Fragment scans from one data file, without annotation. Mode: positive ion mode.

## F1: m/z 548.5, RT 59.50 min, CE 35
mass:
536.1 530.3 503.9 533.1 537.1 531.3 539.7 475.4 538.3 540.6 488.3 362.3 482.4 534.2 476.6 484.2 491.0 483.3 532.2 504.8 539.0 478.6
Height:
100.0 91.1 78.3 69.3 59.4 56.0 54.6 54.6 51.4 40.8 38.8 38.1 38.0 37.8 36.5 36.3 36.1 33.9 29.0 29.0 28.2 28.1

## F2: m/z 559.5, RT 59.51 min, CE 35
mass:
549.9 514.9 541.4 543.3 542.1 546.8 540.6 544.2 548.6 495.2 498.7 518.5 474.8 547.8 559.8 501.4 516.1 539.4 496.8 486.5 545.4 493.5
Height:
100.0 63.5 61.5 60.8 50.2 45.0 41.3 39.3 35.1 31.1 30.2 29.5 29.4 29.0 28.1 26.6 26.2 26.0 25.5 25.4 25.0 24.5

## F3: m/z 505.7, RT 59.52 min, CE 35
mass:
493.7 488.2 496.9 442.5 418.4 487.1 489.2 441.2 170.9 362.9 427.2 446.6 491.3 354.4 435.4 325.3 495.7 463.3 460.5 392.3 498.3 462.1
Height:
100.0 31.2 30.1 30.0 29.0 28.5 25.0 18.6 16.8 15.0 13.5 12.0 11.2 10.3 10.3 9.9 9.6 9.5 9.0 8.9 8.9 8.2

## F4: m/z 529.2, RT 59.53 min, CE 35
mass:
485.2 516.7 519.0 520.0 517.4 513.4 484.5 510.7 511.5 514.2 446.7 521.0 502.4 469.0 447.5 528.9 487.7 457.0 456.0 505.6 382.7 486.5
Height:
100.0 78.4 75.4 75.4 70.1 55.3 52.7 43.9 40.6 34.8 34.7 33.9 31.5 30.8 29.3 28.7 28.1 24.0 22.7 21.9 20.5 19.3

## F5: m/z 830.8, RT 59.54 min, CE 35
mass:
821.8 596.5 613.3 578.4 812.9 813.6 757.7 499.6 676.6 481.4 816.9 614.5 692.7 597.5 758.6 579.4 766.8 500.6 693.5 475.3 748.7 694.4
Height:
100.0 80.9 54.0 51.8 49.6 44.0 36.3 33.0 30.4 25.3 22.1 20.7 20.0 18.7 17.2 15.6 14.7 14.7 13.2 13.0 12.9 12.7

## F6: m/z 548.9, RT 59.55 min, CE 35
mass:
539.4 531.4 530.6 533.3 540.4 536.6 538.5 508.7 362.4 504.9 503.8 535.4 532.5 488.8 484.1 506.1 534.2 420.2 476.0 485.9 460.3 537.6
Height:
100.0 74.6 73.5 70.5 69.0 67.6 52.8 41.8 38.4 36.8 36.2 34.1 33.6 33.4 32.7 31.4 29.5 29.1 26.3 24.3 24.0 23.7

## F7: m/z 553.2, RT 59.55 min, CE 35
mass:
534.9 541.1 544.6 542.6 543.7 536.4 480.6 510.1 537.3 479.1 538.4 513.3 526.9 511.5 509.0 490.6 532.9 498.8 548.2 547.2 539.2 482.7
Height:
100.0 83.3 46.8 44.0 39.8 37.4 29.1 26.8 25.3 24.5 21.4 20.8 20.3 19.6 19.4 17.3 16.4 15.2 14.7 12.0 11.7 10.5

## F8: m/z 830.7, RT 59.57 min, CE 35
mass:
596.5 813.1 821.8 613.5 757.7 578.4 499.4 676.4 614.6 813.9 597.5 481.4 766.5 701.0 767.2 500.5 816.3 693.7 475.5 524.4 579.4 464.2
Height:
100.0 90.1 88.1 79.2 58.8 54.4 43.2 30.6 30.4 26.2 23.1 21.6 19.9 19.6 18.8 18.8 17.8 17.5 16.0 14.0 13.4 13.2

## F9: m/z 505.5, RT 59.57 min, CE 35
mass:
487.2 496.4 493.5 488.3 495.7 362.8 485.5 505.8 430.0 379.2 489.3 418.3 423.0 392.5 461.0 466.4 494.6 415.8 429.1 446.9 491.7 432.6
Height:
100.0 71.9 54.9 50.6 47.2 37.0 33.4 32.6 32.5 31.2 27.3 27.1 25.8 25.8 25.6 25.5 25.4 24.5 24.1 23.4 22.4 21.3

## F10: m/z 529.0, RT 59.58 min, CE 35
mass:
517.1 484.9 519.7 513.0 510.5 518.9 502.6 508.7 516.1 514.0 446.7 517.9 469.3 520.3 447.4 511.4 514.9 459.9 456.0 457.0 484.1 524.2
Height:
100.0 91.7 67.4 48.2 44.3 38.3 35.2 32.9 29.6 28.8 26.2 26.0 25.8 24.9 23.6 22.2 20.5 20.4 19.8 18.9 18.3 17.9

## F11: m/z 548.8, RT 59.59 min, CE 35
mass:
530.4 539.4 531.3 536.4 362.4 533.5 537.4 504.7 532.5 506.7 540.2 541.8 505.6 549.0 476.4 538.5 526.4 503.7 402.4 475.1 522.6 487.4
Height:
100.0 91.2 64.0 52.3 48.8 46.0 43.3 42.3 40.6 33.1 24.3 22.9 22.9 22.7 22.5 22.5 19.8 18.1 18.1 18.0 17.1 17.0

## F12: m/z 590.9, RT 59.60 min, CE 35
mass:
579.0 574.6 575.5 581.0 548.3 582.0 576.4 573.4 580.4 572.4 518.8 528.7 530.8 520.8 531.7 519.7 546.7 515.5 527.8 571.3 521.8 564.3
Height:
100.0 79.8 69.3 55.2 49.3 43.7 42.3 38.9 29.6 25.6 20.3 20.1 19.2 19.0 18.2 18.1 17.3 16.0 16.0 15.8 15.5 15.1

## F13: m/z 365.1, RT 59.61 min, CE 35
mass:
320.9 347.1 365.2 355.8 321.9 353.5 276.8 354.6 319.9 357.1 338.0 339.9 359.2 293.7 294.8 348.4 277.8 362.0 322.8 339.0 305.0 360.1
Height:
100.0 45.7 44.3 43.3 37.6 33.9 26.9 26.4 26.3 22.5 21.9 20.1 19.4 19.2 19.1 18.0 17.4 17.0 16.5 16.4 16.4 16.1

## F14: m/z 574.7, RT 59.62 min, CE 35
mass:
562.3 565.2 556.3 554.4 564.2 557.2 460.5 517.5 558.4 559.2 563.4 513.5 516.0 531.0 512.6 345.4 412.9 560.8 516.8 511.0 566.2 559.9
Height:
100.0 91.5 74.3 62.3 43.1 33.6 29.9 28.0 27.8 26.1 23.4 23.0 22.2 22.1 21.5 21.3 21.2 18.8 18.1 17.9 15.7 15.1

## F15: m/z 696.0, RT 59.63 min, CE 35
mass:
679.9 686.2 681.9 687.4 682.8 678.4 583.2 624.6 677.4 629.3 637.3 634.7 623.8 651.4 568.8 631.3 681.0 607.6 675.8 684.8 628.3 653.6
Height:
100.0 89.4 61.2 35.5 34.8 33.4 29.9 28.4 27.5 26.7 23.1 22.8 21.5 20.4 19.9 19.9 18.2 17.9 17.3 16.1 15.9 15.7

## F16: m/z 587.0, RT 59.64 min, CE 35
mass:
576.8 575.1 569.4 578.0 568.5 571.5 570.7 542.2 512.5 574.3 578.7 522.4 516.3 572.5 459.7 526.4 525.8 545.6 567.8 505.5 513.5 468.6
Height:
100.0 90.4 89.4 69.0 65.5 53.2 51.6 38.3 36.0 34.1 29.8 29.8 29.6 29.1 26.8 26.2 24.8 24.7 24.7 23.0 22.6 20.7

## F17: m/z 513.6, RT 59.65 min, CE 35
mass:
504.2 497.2 495.5 496.2 494.8 468.9 470.0 505.1 501.1 486.4 498.2 471.3 499.2 514.0 502.8 507.4 458.6 439.0 484.6 472.6 449.4 454.8
Height:
100.0 91.4 62.4 47.8 44.0 42.0 37.3 37.2 35.1 34.6 33.6 31.2 30.2 29.8 29.8 27.7 26.2 25.7 25.1 24.3 23.0 21.9

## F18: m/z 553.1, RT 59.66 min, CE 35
mass:
534.6 542.6 543.7 535.4 536.5 497.1 478.7 508.8 532.7 538.2 480.8 544.5 539.1 533.4 526.8 509.8 553.1 540.9 527.9 469.1 474.9 493.4
Height:
100.0 98.9 79.9 78.1 60.2 56.6 48.7 45.5 43.2 39.1 34.4 31.8 29.2 27.5 25.5 24.5 20.6 20.5 20.4 20.3 19.3 18.7

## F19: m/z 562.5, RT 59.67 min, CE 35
mass:
553.6 550.3 544.6 552.4 545.6 546.4 503.4 542.2 551.5 547.5 500.8 519.1 489.9 549.5 543.8 505.7 536.3 520.3 504.5 495.7 548.4 498.2
Height:
100.0 67.4 47.3 33.6 31.9 26.7 25.9 21.1 18.1 16.8 15.8 15.4 15.2 13.6 12.3 11.1 10.8 10.8 10.5 9.8 9.7 8.3

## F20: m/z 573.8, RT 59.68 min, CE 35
mass:
561.5 553.5 552.9 512.7 563.2 557.4 516.2 555.4 335.5 448.7 411.1 515.3 562.4 564.2 513.5 558.4 326.5 511.6 440.1 556.4 412.1 565.2
Height:
100.0 40.0 37.8 29.0 28.1 24.1 23.1 21.8 20.2 19.5 16.5 15.7 14.8 14.1 12.3 12.2 11.7 10.9 9.3 9.0 8.9 8.7

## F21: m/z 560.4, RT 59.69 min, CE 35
mass:
547.9 548.7 551.1 545.5 515.6 543.6 516.5 549.8 544.3 262.0 541.9 542.5 484.9 473.1 427.3 488.1 560.7 486.0 502.6 531.7 419.6 495.9
Height:
100.0 66.4 62.3 49.6 47.7 43.8 38.9 38.2 35.5 28.9 28.2 27.1 25.8 20.6 20.5 18.9 18.8 17.5 16.2 15.8 14.9 14.0

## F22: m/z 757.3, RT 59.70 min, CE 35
mass:
747.8 671.4 738.6 744.5 745.4 571.3 627.9 672.2 748.6 739.5 691.5 683.8 674.5 514.1 740.4 475.6 694.4 673.6 742.0 695.7 682.9 684.7
Height:
100.0 83.9 57.4 57.1 46.7 36.9 36.5 31.9 29.0 25.3 24.6 24.0 22.6 22.2 22.1 20.0 17.3 15.9 15.8 14.9 14.7 14.3

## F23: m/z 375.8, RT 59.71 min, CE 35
mass:
331.9 330.9 357.1 246.9 358.2 264.7 363.6 376.0 366.4 348.9 361.4 369.5 348.0 349.8 374.2 320.1 303.9 351.9 373.0 248.9 335.9 333.7
Height:
100.0 85.8 71.0 52.2 47.4 42.1 40.7 40.6 36.0 35.2 32.6 31.1 30.6 28.9 25.8 24.7 24.5 23.9 23.7 22.9 22.2 21.7

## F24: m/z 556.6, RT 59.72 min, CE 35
mass:
547.7 539.6 546.8 538.4 499.0 512.5 548.7 544.7 520.7 530.3 545.8 541.7 511.0 485.0 540.5 491.5 537.6 543.8 550.3 483.5 414.4 515.0
Height:
100.0 97.3 79.5 78.8 54.5 47.3 42.5 39.0 37.2 35.9 34.7 33.5 30.9 30.6 29.4 28.6 28.5 28.3 26.0 25.6 24.9 24.6

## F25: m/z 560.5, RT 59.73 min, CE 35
mass:
548.2 542.1 548.9 550.8 427.3 551.5 515.5 545.4 261.9 550.0 543.0 516.8 469.2 541.1 488.0 531.8 560.6 518.3 499.5 484.9 501.4 544.0
Height:
100.0 42.2 33.6 32.5 29.1 28.2 27.3 25.0 22.0 21.6 21.5 20.8 18.3 18.2 17.3 17.3 15.1 15.0 14.5 14.1 13.8 13.8

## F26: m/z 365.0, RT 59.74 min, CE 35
mass:
364.7 355.5 320.9 338.7 356.3 347.3 350.3 321.8 353.6 292.7 323.0 359.1 337.5 294.7 320.0 352.6 302.0 336.5 354.6 346.4 360.2 291.9
Height:
100.0 85.3 85.1 76.5 65.7 63.5 60.4 54.0 46.4 43.3 41.5 38.6 37.9 36.7 36.1 36.1 35.9 31.9 30.3 29.6 29.4 26.3

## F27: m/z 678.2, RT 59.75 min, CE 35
mass:
661.3 659.5 660.3 668.6 669.5 666.7 612.8 634.9 619.1 637.4 678.4 664.7 623.8 635.5 620.3 599.4 616.8 549.3 618.4 567.0 662.6 600.2
Height:
100.0 87.6 84.1 76.5 58.6 53.7 53.1 53.0 50.1 44.7 43.6 41.7 35.6 35.1 35.0 33.5 31.2 30.8 30.3 29.8 29.5 28.5

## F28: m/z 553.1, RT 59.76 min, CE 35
mass:
534.6 540.8 535.4 543.4 538.6 510.8 544.3 508.9 537.8 496.4 526.6 542.1 492.6 480.9 495.1 512.5 533.0 489.0 549.3 352.5 536.8 482.0
Height:
100.0 80.6 74.4 55.8 50.4 49.9 47.8 39.7 35.8 35.5 33.1 32.8 29.5 27.6 27.6 26.2 24.6 23.4 23.2 23.1 22.0 22.0

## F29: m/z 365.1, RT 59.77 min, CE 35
mass:
356.0 320.8 321.9 355.1 347.3 356.9 350.5 294.4 341.8 339.3 276.7 338.4 352.8 308.9 362.1 337.5 277.7 348.2 340.7 323.1 292.9 307.1
Height:
100.0 98.6 63.6 59.8 59.4 51.2 49.0 39.5 38.0 37.7 34.4 31.2 27.9 27.9 27.0 26.4 23.9 23.6 23.0 22.9 22.0 21.8

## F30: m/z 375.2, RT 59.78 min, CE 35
mass:
330.8 357.1 374.8 331.9 365.9 369.2 351.7 364.9 317.4 349.7 366.8 264.4 246.9 347.9 363.6 346.9 361.2 348.8 332.9 350.8 368.2 319.0
Height:
100.0 95.4 74.4 65.3 47.6 45.4 43.8 42.0 40.5 40.4 39.1 38.9 36.8 34.7 30.9 27.7 27.4 27.4 23.8 22.0 21.1 20.9

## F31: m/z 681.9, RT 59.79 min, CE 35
mass:
663.7 437.4 664.7 436.4 672.5 671.8 663.1 670.4 638.8 435.3 610.5 673.5 622.0 453.6 623.1 621.3 210.2 669.5 674.5 666.5 637.6 337.3
Height:
100.0 40.8 35.7 28.7 24.6 23.6 19.3 17.6 17.0 14.7 14.6 14.6 14.3 12.7 12.6 12.5 11.9 11.8 11.8 11.6 10.5 10.2

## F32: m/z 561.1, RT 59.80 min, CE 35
mass:
550.4 549.0 544.5 552.0 548.3 519.3 518.4 542.8 546.1 551.3 497.3 516.5 543.5 502.3 545.5 560.9 427.5 500.4 428.2 485.4 542.2 262.0
Height:
100.0 79.6 42.7 37.9 28.0 26.2 23.4 21.9 17.8 16.3 14.7 13.5 13.4 11.6 11.2 11.1 10.9 10.2 8.9 8.6 8.5 8.3

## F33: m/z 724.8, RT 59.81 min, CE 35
mass:
715.5 525.4 381.3 581.8 399.1 632.4 353.3 706.4 712.3 268.1 371.2 286.2 614.5 430.4 559.6 708.3 707.4 709.3 516.3 294.2 711.0 705.2
Height:
100.0 92.2 64.0 35.1 31.3 31.2 29.7 29.5 27.6 27.1 26.3 18.7 16.9 13.1 12.6 9.7 9.0 7.6 6.8 6.3 6.3 6.1

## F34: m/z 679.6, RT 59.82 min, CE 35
mass:
661.6 435.4 336.3 209.0 436.3 453.6 452.4 662.5 226.1 670.0 551.5 562.5 666.8 417.5 665.5 671.0 615.3 471.4 326.4 552.5
Height:
100.0 51.7 14.6 12.9 10.2 9.6 8.9 8.3 7.6 7.5 6.9 6.6 6.0 5.5 5.4 4.9 4.8 4.8 4.1 4.0

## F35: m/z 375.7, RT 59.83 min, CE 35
mass:
331.9 330.9 367.0 357.0 358.1 370.1 375.8 366.0 360.5 347.9 332.8 363.6 348.7 246.8 349.7 303.9 361.7 249.0 351.9 264.8 369.2 318.9
Height:
100.0 97.1 80.8 74.1 73.6 73.4 61.8 55.9 53.9 49.2 48.9 44.3 42.9 40.9 40.2 40.0 39.2 39.0 38.6 37.9 37.3 34.7

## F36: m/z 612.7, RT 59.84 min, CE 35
mass:
601.0 595.3 597.5 602.8 594.4 603.7 538.8 600.0 551.9 552.9 596.4 524.6 606.8 586.7 568.0 357.1 568.9 554.0 550.7 604.7 469.6 569.6
Height:
100.0 49.8 46.3 45.5 43.7 42.1 38.9 30.4 26.6 23.2 21.1 20.8 20.4 18.7 18.0 17.9 16.4 16.2 15.8 15.0 14.7 13.7

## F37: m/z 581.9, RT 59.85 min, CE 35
mass:
569.3 572.5 524.5 571.4 563.7 564.5 565.6 570.3 517.4 567.1 537.6 561.5 566.4 475.4 563.1 573.3 518.5 521.7 523.2 538.6 490.4 536.8
Height:
100.0 91.0 71.8 68.4 58.6 46.0 42.9 40.1 39.6 38.7 38.0 37.5 36.8 36.1 34.9 32.7 29.7 27.9 24.4 24.4 23.8 21.7

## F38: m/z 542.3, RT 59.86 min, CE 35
mass:
532.5 497.6 530.5 533.4 524.3 529.7 531.7 498.8 523.2 527.2 526.3 477.9 467.9 484.2 528.3 485.4 516.5 482.5 525.3 500.5 481.6 470.0
Height:
100.0 97.0 91.3 76.6 71.0 69.6 59.7 57.5 54.9 52.8 49.2 48.0 39.8 37.2 36.6 35.5 34.0 33.5 29.4 27.1 25.7 25.7

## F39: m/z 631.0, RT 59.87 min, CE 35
mass:
613.0 620.6 575.3 621.4 618.8 565.3 622.0 502.3 617.0 619.5 559.5 555.4 614.3 460.5 588.1 345.4 615.5 556.7 630.9 558.3 353.1 573.3
Height:
100.0 60.2 58.1 42.6 40.8 36.4 34.3 31.8 31.2 28.5 22.7 22.7 22.3 22.0 20.5 17.3 17.3 16.8 16.1 16.0 15.6 15.6

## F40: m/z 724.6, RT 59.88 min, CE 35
mass:
525.4 381.2 715.4 706.4 581.9 353.3 399.3 632.4 614.5 268.2 286.2 371.3 712.0 430.5 712.8 559.6 294.2 708.4 710.1 707.4 246.2 711.0
Height:
100.0 78.0 67.6 36.9 33.2 32.8 31.6 30.1 27.3 27.2 23.6 22.9 17.1 16.1 14.2 13.9 9.0 8.7 8.6 8.0 7.7 7.0

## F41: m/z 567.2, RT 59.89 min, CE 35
mass:
555.3 554.7 556.8 549.3 523.8 551.4 503.6 557.6 502.7 506.4 430.6 492.9 508.3 505.2 522.3 348.9 511.9 558.6
Height:
100.0 33.3 16.2 14.2 12.7 10.7 9.4 8.7 8.1 7.5 6.8 5.4 5.1 4.8 4.7 4.7 4.7 4.3

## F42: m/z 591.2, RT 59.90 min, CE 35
mass:
579.1 580.8 573.2 575.7 581.7 571.3 576.4 529.4 574.7 520.1 578.4 548.0 548.7 547.0 530.6 521.2 531.5 516.5 546.3 582.5 464.0 524.0
Height:
100.0 88.6 53.2 49.0 40.9 31.7 28.3 24.7 22.1 21.8 21.7 21.0 19.8 17.3 16.2 15.6 15.3 15.2 14.9 14.2 13.7 13.7

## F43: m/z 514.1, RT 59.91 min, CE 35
mass:
499.0 504.5 496.3 495.4 497.2 502.2 454.4 468.9 505.7 470.0 500.1 501.3 498.3 439.9 471.0 471.9 473.0 453.5 456.7 486.0 441.8 279.3
Height:
100.0 85.1 42.8 34.6 31.0 30.6 30.1 30.0 27.6 22.9 22.1 20.7 20.4 19.8 19.7 19.5 17.6 17.3 15.5 13.3 13.1 12.7

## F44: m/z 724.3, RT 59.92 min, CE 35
mass:
712.0 705.6 711.0 714.5 715.4 679.4 708.4 665.0 704.6 709.0 712.9 707.5 680.6 661.4 635.8 706.5 710.2 650.6 653.5 651.5 681.5 654.5
Height:
100.0 55.2 52.2 50.0 36.8 30.8 29.3 26.4 25.6 24.6 24.3 22.2 21.7 19.8 19.3 17.8 17.0 16.1 15.5 15.3 15.2 15.0

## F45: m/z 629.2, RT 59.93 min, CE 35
mass:
611.2 586.6 612.8 619.1 617.6 620.0 616.6 613.9 615.0 587.9 288.2 585.3 612.0 620.7 610.1 609.1 555.7 573.1 429.3 569.6 547.3 538.7
Height:
100.0 61.2 57.6 46.4 45.0 42.3 41.6 35.2 33.2 29.0 26.7 23.8 22.6 21.9 20.9 20.4 19.9 19.6 18.7 17.9 17.0 16.8

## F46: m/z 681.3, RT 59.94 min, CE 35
mass:
662.5 436.3 435.4 663.7 453.5 210.2 337.2 336.3 209.1
Height:
100.0 33.6 16.8 11.1 6.7 6.5 6.1 6.0 5.9

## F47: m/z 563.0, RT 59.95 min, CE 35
mass:
545.3 553.4 554.1 550.6 544.7 546.6 552.1 547.7 518.4 505.2 519.4 543.8 504.2 520.5 489.6 490.8 497.6 420.3 487.4 548.5 446.9 488.6
Height:
100.0 69.1 67.4 62.7 52.5 22.7 20.3 17.4 12.0 11.9 11.3 8.8 8.7 8.4 8.0 7.8 7.7 7.4 6.5 6.5 6.3 6.1

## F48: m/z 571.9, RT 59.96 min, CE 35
mass:
560.1 561.8 556.0 550.9 510.7 551.5 557.4 552.3 511.7 553.7 504.7 333.8 503.3 526.7 499.5 506.1 512.7 554.5 509.6 501.6 498.2 507.2
Height:
100.0 99.6 73.5 31.8 26.6 19.9 19.5 19.4 12.8 11.2 9.6 9.2 9.0 7.6 7.4 7.3 5.3 5.2 5.2 5.1 5.0 4.8

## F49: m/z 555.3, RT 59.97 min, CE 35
mass:
543.4 412.4 420.5 421.4 406.7 546.4 539.4 537.1 484.7 227.1 476.6 485.6 540.6 545.5 407.5 510.7 544.1 481.7 475.3 413.3 542.8 514.3
Height:
100.0 86.6 86.0 68.0 47.9 36.7 34.9 33.5 33.0 32.9 30.3 28.7 23.4 22.4 21.3 21.2 18.6 17.9 17.6 13.7 13.3 12.9

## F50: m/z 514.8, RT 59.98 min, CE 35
mass:
499.5 506.3 496.3 505.4 502.4 497.4 498.4 454.1 494.9 500.6 504.4 503.3 471.1 473.8 279.1 514.8 471.9 439.7 475.4 445.8 470.1 488.9
Height:
100.0 94.6 49.1 35.4 30.1 27.4 26.4 20.7 19.2 17.0 15.8 15.8 14.0 13.6 13.4 11.5 10.9 10.6 9.5 9.3 8.8 8.7

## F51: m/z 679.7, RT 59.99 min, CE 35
mass:
661.6 435.4 336.3 209.1 436.4 453.5 662.7 452.5 226.2 210.1 562.5 326.4 669.9 471.4 551.7 417.5 337.3
Height:
100.0 82.2 23.1 19.0 15.1 13.8 11.2 10.4 9.8 9.3 8.9 7.6 7.2 7.1 6.2 5.5 5.2

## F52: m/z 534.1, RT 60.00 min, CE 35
mass:
516.2 519.3 517.2 525.0 518.6 515.3 518.0 476.9 490.9 524.4 513.9 522.7 523.6 461.5 521.6 526.1 475.4 490.1 489.1 492.1 474.6 458.4
Height:
100.0 76.5 76.4 74.7 66.8 62.8 57.7 56.2 51.4 50.9 50.6 47.5 46.8 45.0 43.1 40.6 38.2 37.0 36.9 32.2 30.4 30.1

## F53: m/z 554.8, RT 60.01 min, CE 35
mass:
420.5 411.6 406.3 484.4 475.5 542.9 227.1 542.3 407.0 485.1 412.5 355.2 356.1 481.3 199.0 402.3 510.6 492.7 403.0
Height:
100.0 58.7 31.7 23.9 23.0 22.8 19.3 18.3 11.9 10.9 9.6 8.2 7.0 5.8 5.5 4.8 4.8 4.7 4.4

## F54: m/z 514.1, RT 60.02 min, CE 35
mass:
499.1 468.8 453.9 496.4 279.1 502.1 495.4 470.0 505.4 213.0 235.1 501.5 497.4 503.4 441.7 440.1 504.6 423.9 471.1 439.2 500.3 493.5
Height:
100.0 44.6 13.9 13.6 12.1 9.0 8.5 8.0 7.9 7.7 6.6 6.3 6.0 5.4 5.3 5.2 5.0 4.9 4.8 4.6 4.4 4.1

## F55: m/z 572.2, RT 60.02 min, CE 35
mass:
560.2 562.0 556.1 552.3 510.7 551.4 550.8 557.3 511.7 554.3 504.7 365.3 334.0 356.3 493.8 527.2 502.6 516.5 528.0 509.5 512.7 497.6
Height:
100.0 89.3 62.3 29.8 26.3 24.1 21.3 18.2 14.8 11.9 9.8 8.5 7.7 6.7 5.9 5.6 5.1 5.0 4.8 4.6 4.6 4.6

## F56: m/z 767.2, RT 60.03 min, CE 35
mass:
675.4 748.8 757.7 485.3 681.6 475.4 467.2 468.3 693.5 637.9 353.3 581.4 694.3 572.5 749.6 703.0 673.1 450.2 685.2 440.3 754.5 524.6
Height:
100.0 84.7 73.6 37.6 37.5 31.7 20.8 17.8 16.3 15.6 14.3 14.1 12.5 10.6 10.5 9.1 9.0 8.7 8.2 7.8 7.5 7.4

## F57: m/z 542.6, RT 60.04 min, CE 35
mass:
524.2 527.2 532.9 530.4 525.2 533.7 531.7 498.0 542.7 529.5 499.9 498.9 516.7 477.9 485.9 522.0 501.0 526.3 481.9 482.5 468.0 515.9
Height:
100.0 77.0 72.1 58.0 52.1 50.1 47.0 44.7 42.4 35.8 35.7 30.9 28.6 28.2 21.9 20.4 20.2 19.4 19.2 17.7 16.7 15.5

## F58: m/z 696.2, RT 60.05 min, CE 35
mass:
686.6 683.7 677.6 680.6 678.6 622.7 685.1 679.7 634.0 651.3 688.8 675.7 652.5 610.7 473.4 681.4 682.1 654.2 621.6 588.4 632.2 579.9
Height:
100.0 27.6 23.0 14.4 11.7 11.1 10.4 10.4 7.8 7.4 7.0 6.8 6.8 6.7 6.4 6.4 5.9 5.7 5.6 5.4 5.4 4.7

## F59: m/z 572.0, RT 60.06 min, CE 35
mass:
560.0 561.9 555.9 510.6 551.5 557.2 554.2 555.2 511.6 563.2 550.9 333.8 552.3 356.3 502.1 553.2 561.1 503.3 504.5 507.3 559.1 460.1
Height:
100.0 76.9 70.3 30.7 26.2 16.9 14.4 11.2 10.8 9.1 8.3 8.0 8.0 7.8 7.6 7.5 7.4 7.3 7.2 7.2 7.0 6.8

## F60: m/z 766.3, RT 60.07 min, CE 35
mass:
756.6 747.8 680.5 475.3 580.3 637.1 748.5 467.4 691.4 523.5 692.4 672.9 694.4 693.4 753.7 683.1 752.2 468.4 353.3 705.1 485.3 690.5
Height:
100.0 78.3 60.6 50.9 32.6 28.5 28.4 25.3 22.9 19.8 18.9 18.4 17.8 17.8 17.0 17.0 16.4 16.3 15.3 15.2 14.8 14.2

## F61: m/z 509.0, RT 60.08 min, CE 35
mass:
499.6 490.1 491.2 500.4 493.5 496.7 492.4 466.9 434.7 465.6 498.5 449.9 464.3 494.9 452.6 509.0 464.9 446.1 438.1 437.3 480.7 488.6
Height:
100.0 67.7 54.8 50.1 43.7 43.7 40.9 36.1 33.0 32.1 29.0 26.3 25.3 21.7 21.7 20.2 19.0 17.7 17.7 17.6 17.4 16.8

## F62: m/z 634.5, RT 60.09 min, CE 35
mass:
618.7 622.6 616.4 625.2 617.2 590.5 591.9 560.8 571.7 568.9 575.5 566.4 562.9 542.0 573.7 548.2 614.6 508.1 519.2 626.2 441.9 621.5
Height:
100.0 91.2 84.3 77.2 54.4 46.6 40.3 37.1 29.7 27.9 25.6 25.3 23.1 23.0 20.7 19.9 19.3 18.8 18.3 17.2 16.9 16.7

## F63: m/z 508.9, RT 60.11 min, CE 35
mass:
499.6 491.4 493.6 490.3 492.7 497.1 496.1 500.7 449.3 464.5 466.3 465.3 395.6 467.3 434.9 435.9 451.2 436.8 495.1 508.9 452.4 448.1
Height:
100.0 79.8 64.6 50.7 40.8 39.0 38.1 37.9 36.8 35.9 35.4 28.8 28.7 28.6 27.1 26.9 25.2 24.6 24.1 22.8 22.2 21.7
